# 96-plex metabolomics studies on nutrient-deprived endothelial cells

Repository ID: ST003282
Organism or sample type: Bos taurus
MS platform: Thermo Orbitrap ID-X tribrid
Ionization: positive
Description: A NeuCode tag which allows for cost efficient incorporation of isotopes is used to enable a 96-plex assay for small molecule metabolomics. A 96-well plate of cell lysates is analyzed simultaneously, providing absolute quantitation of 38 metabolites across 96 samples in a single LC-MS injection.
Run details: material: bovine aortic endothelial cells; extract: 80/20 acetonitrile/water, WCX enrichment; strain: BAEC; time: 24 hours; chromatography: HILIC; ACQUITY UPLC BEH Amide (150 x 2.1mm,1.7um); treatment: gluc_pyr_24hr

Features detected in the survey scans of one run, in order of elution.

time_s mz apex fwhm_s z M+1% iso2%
518 298.324 1.1e5 8 - - -
519 216.141 9.3e5 3 - - -
519 213.206 2.9e5 7 - - -
519 208.201 1.5e5 5 - - -
519 210.206 1.3e5 8 - - -
519 298.338 3.0e5 10 1 14 38
519 297.334 2.1e5 9 - - -
519 299.306 1.3e5 4 - - -
520 211.224 1.2e5 13 - - -
520 296.328 3.2e5 6 - - -
520 297.293 3.0e5 4 - - -
520 293.309 2.6e5 7 - - -
521 209.219 2.8e5 5 - - -
521 208.201 2.6e5 3 - - -
521 216.245 1.7e5 5 - - -
521 208.208 1.4e5 5 - - -
521 212.208 1.1e5 4 - - -
521 302.317 1.3e5 14 - - -
521 291.324 1.1e5 7 - - -
522 213.206 3.9e5 5 - - -
522 213.232 1.0e5 13 - - -
522 296.309 3.6e5 5 - - -
522 299.319 2.9e5 5 - - -
522 299.347 1.6e5 8 - - -
522 296.248 1.2e5 5 - - -
523 214.209 8.6e5 22 1 10 -
523 212.223 3.3e5 6 - - -
523 213.236 2.5e5 10 - - -
523 212.220 2.2e5 9 - - -
523 214.217 1.8e5 9 - - -
523 210.229 1.7e5 3 - - -
523 214.212 1.1e5 10 - - -
523 297.293 4.4e5 3 - - -
523 294.313 2.1e5 4 - - -
524 214.226 6.6e5 7 - - -
524 213.227 3.6e5 8 - - -
524 208.201 3.5e5 6 - - -
524 207.213 2.6e5 7 - - -
524 212.205 2.4e5 10 - - -
524 216.245 1.9e5 6 - - -
